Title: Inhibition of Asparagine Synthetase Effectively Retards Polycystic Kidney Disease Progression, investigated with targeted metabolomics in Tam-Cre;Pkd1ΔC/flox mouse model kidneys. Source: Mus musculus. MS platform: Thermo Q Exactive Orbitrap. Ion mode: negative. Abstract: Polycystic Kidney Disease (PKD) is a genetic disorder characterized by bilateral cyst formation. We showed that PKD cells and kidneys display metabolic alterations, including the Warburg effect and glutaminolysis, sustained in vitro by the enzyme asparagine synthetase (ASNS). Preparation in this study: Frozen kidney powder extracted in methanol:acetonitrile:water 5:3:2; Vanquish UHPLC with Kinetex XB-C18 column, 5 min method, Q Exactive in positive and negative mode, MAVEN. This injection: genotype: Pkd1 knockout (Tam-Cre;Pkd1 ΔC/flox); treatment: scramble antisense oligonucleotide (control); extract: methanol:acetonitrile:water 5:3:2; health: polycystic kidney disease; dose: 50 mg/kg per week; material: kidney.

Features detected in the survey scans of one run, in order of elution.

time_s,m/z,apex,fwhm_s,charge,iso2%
221,156.945,6.7e5,19,-,-
221,106.041,4.8e5,2,-,-
221,446.376,3.4e5,4,-,-
221,99.020,8.6e4,2,-,-
221,99.926,6.3e5,6,-,-
221,80.917,5.5e5,18,-,-
221,273.075,9.0e4,1,-,-
221,344.175,1.2e5,10,-,-
222,441.263,7.0e4,10,-,-
222,83.025,6.8e5,1,-,-
222,342.173,1.5e5,3,-,-
223,309.280,6.8e5,4,1,-
223,389.323,1.1e5,6,-,-
223,87.009,7.0e5,9,-,-
223,367.358,1.1e5,9,-,-
223,119.933,1.5e5,12,-,-
223,159.030,1.0e5,4,-,-
224,78.919,5.0e5,26,-,-
224,116.935,1.4e5,2,-,-
224,371.138,9.1e4,4,-,-
224,223.118,6.9e4,13,-,-
224,579.358,2.0e5,3,1,-
224,273.098,1.7e5,6,-,-
224,144.923,1.3e5,2,-,-
224,222.121,1.0e5,12,-,-
224,171.048,9.2e4,12,-,-
224,303.109,8.5e4,3,-,-
224,100.934,6.4e5,3,-,-
224,902.522,2.8e5,3,-,-
224,366.222,2.8e5,5,-,-
224,207.106,2.6e5,4,-,-
224,175.061,2.4e5,3,-,-
224,187.061,1.9e5,6,-,-
224,453.271,1.8e5,3,-,-
224,411.170,1.8e5,3,-,-
224,116.935,1.7e5,2,-,-
224,273.134,1.7e5,3,-,-
224,116.923,1.6e5,2,-,-
224,213.077,1.5e5,2,-,-
224,227.093,1.2e5,3,-,-
224,243.087,1.2e5,3,-,-
224,315.145,1.2e5,2,-,-
224,255.088,1.1e5,5,-,-
224,201.113,9.5e4,4,-,-
224,688.581,8.6e4,3,-,-
224,233.103,8.5e4,2,-,-
224,425.363,8.2e4,2,-,-
224,597.368,8.0e4,3,-,-
224,127.077,7.0e4,4,-,-
224,227.202,6.7e4,19,-,-
224,116.926,7.2e5,2,-,-
224,117.019,5.0e5,3,-,-
224,159.066,4.9e5,2,-,-
224,285.083,3.9e5,4,-,-
224,473.385,3.5e5,5,1,-
224,245.103,3.1e5,5,-,-
224,201.077,2.9e5,2,-,-
224,203.056,2.0e5,4,-,-
224,194.906,1.9e5,12,-,-
224,329.288,1.7e5,3,-,-
224,922.491,1.6e5,3,-,-
224,229.072,1.5e5,3,-,-
224,189.077,1.5e5,3,-,-
224,171.066,1.5e5,3,-,-
224,535.413,1.4e5,5,-,-
224,926.522,1.3e5,3,1,-
224,102.020,1.3e5,2,-,-
224,287.114,1.2e5,3,-,-
224,215.056,1.2e5,6,-,-
224,289.129,1.2e5,3,-,-
224,210.044,1.1e5,2,-,-
224,271.119,1.1e5,3,-,-
224,189.040,1.0e5,2,-,-
224,261.098,9.9e4,3,-,-
224,245.067,9.2e4,2,-,-
224,161.100,9.2e4,2,-,-
224,352.202,8.0e4,4,-,-
224,241.108,8.0e4,5,-,-
224,389.331,7.2e4,4,-,-
224,99.045,6.9e4,5,-,-
224,123.984,6.8e4,2,-,-
224,113.061,6.6e4,2,-,-
224,403.289,6.5e4,5,-,-
225,128.035,6.6e5,1,-,-
225,231.087,6.5e5,3,-,-
225,87.009,6.1e5,2,-,-
225,116.932,4.0e5,1,-,-
225,161.046,3.2e5,2,-,-
225,259.119,3.0e5,2,-,-
225,346.993,2.6e5,2,-,-
225,140.986,2.6e5,3,-,-
225,365.164,2.5e5,5,-,-
225,863.566,2.3e5,2,-,-
225,101.024,2.1e5,4,-,-
225,72.993,2.1e5,3,-,-
225,131.035,2.0e5,6,-,-
225,403.325,2.0e5,4,-,-
225,217.072,1.9e5,3,-,-
225,143.071,1.7e5,5,-,-
225,73.030,1.7e5,3,-,-
225,389.292,1.7e5,3,-,-
225,121.030,1.7e5,4,-,-
225,535.403,1.6e5,6,-,-
225,116.035,1.6e5,2,-,-
225,257.103,1.6e5,4,-,-
225,152.986,1.5e5,4,-,-
225,133.051,1.4e5,2,-,-
225,97.066,1.4e5,4,-,-
225,127.040,1.4e5,3,-,-
225,217.108,1.4e5,3,-,-
225,136.863,1.3e5,6,-,-
225,617.482,1.3e5,4,1,-
225,313.079,1.3e5,4,-,-
225,259.082,1.2e5,4,-,-
225,306.197,1.2e5,3,-,-
225,201.040,1.1e5,4,-,-
225,185.046,1.1e5,3,-,-
225,275.114,1.0e5,2,-,-
225,247.082,1.0e5,4,-,-
225,317.124,9.7e4,3,-,-
225,145.087,9.5e4,3,-,-
225,389.296,9.1e4,2,-,-
225,301.129,8.6e4,3,-,-
225,160.062,8.5e4,3,-,-
225,97.328,7.8e4,4,-,-
225,143.035,7.8e4,3,-,-
225,299.114,7.5e4,4,-,-
225,468.289,7.2e4,5,-,-
225,315.181,6.9e4,2,-,-
225,289.093,6.9e4,8,-,-
225,392.317,6.8e4,7,-,-
225,451.291,6.6e4,8,-,-
225,116.931,6.7e5,1,-,-
225,145.051,5.2e5,2,-,-
225,874.491,4.9e5,2,1,-
225,215.092,4.4e5,2,1,-
225,782.498,4.2e5,2,1,-
225,898.491,3.4e5,3,1,27
225,138.971,3.1e5,3,-,-
225,75.009,3.1e5,2,-,-
225,786.529,3.1e5,2,1,-
225,885.550,2.9e5,2,1,20
225,129.056,2.8e5,7,-,-
225,425.185,2.5e5,5,-,-
225,701.594,2.4e5,4,-,-
225,239.060,2.2e5,4,-,-
225,738.509,2.2e5,2,1,-
225,742.539,2.0e5,2,1,-
225,770.513,2.0e5,2,1,-
225,103.040,1.9e5,2,-,-
225,389.326,1.8e5,4,-,-
225,165.041,1.6e5,3,-,-
225,193.028,1.5e5,2,-,-
225,903.526,1.5e5,2,-,-
225,229.108,1.4e5,3,-,-
225,203.092,1.4e5,3,-,-
225,528.309,1.3e5,2,-,-
225,240.077,1.2e5,3,-,-
225,716.524,1.2e5,3,1,-
225,185.082,1.1e5,4,-,-
225,563.417,1.1e5,1,-,-
225,243.124,1.0e5,2,-,-
225,170.046,1.0e5,2,-,-
225,210.008,9.9e4,2,-,-
225,760.513,9.7e4,2,-,-
225,231.124,9.7e4,2,-,-
225,838.560,9.7e4,2,-,-
225,131.071,9.7e4,3,-,-
225,257.140,9.0e4,2,-,-
225,113.024,9.0e4,2,-,-
225,749.524,8.8e4,2,-,-
225,241.075,8.6e4,2,-,-
225,168.034,8.3e4,2,-,-
225,219.087,8.1e4,5,-,-
225,199.098,7.8e4,4,-,-
225,136.893,7.1e4,3,-,-
225,175.933,6.9e4,1,-,-
225,478.294,6.6e4,3,-,-
225,299.099,4.0e5,6,-,-
225,746.513,3.7e5,2,-,-
225,834.529,3.2e5,2,1,-
225,173.082,2.4e5,4,-,-
225,750.544,2.1e5,2,1,-
225,766.539,2.0e5,2,1,-
225,820.565,1.9e5,2,1,-
225,788.545,1.9e5,1,1,-
225,115.040,1.8e5,7,-,-
225,806.498,1.4e5,2,-,-
225,792.576,1.3e5,2,-,-
225,808.514,1.2e5,2,1,-
225,367.215,1.2e5,5,-,-
225,223.028,1.1e5,4,-,-
225,923.493,1.1e5,3,-,-
225,845.566,8.6e4,3,-,-
225,839.564,8.5e4,2,-,-
225,786.508,8.0e4,2,-,-
225,182.013,7.6e4,1,-,-
225,245.139,7.5e4,3,-,-
225,301.166,7.3e4,4,-,-
225,156.001,7.1e4,1,-,-
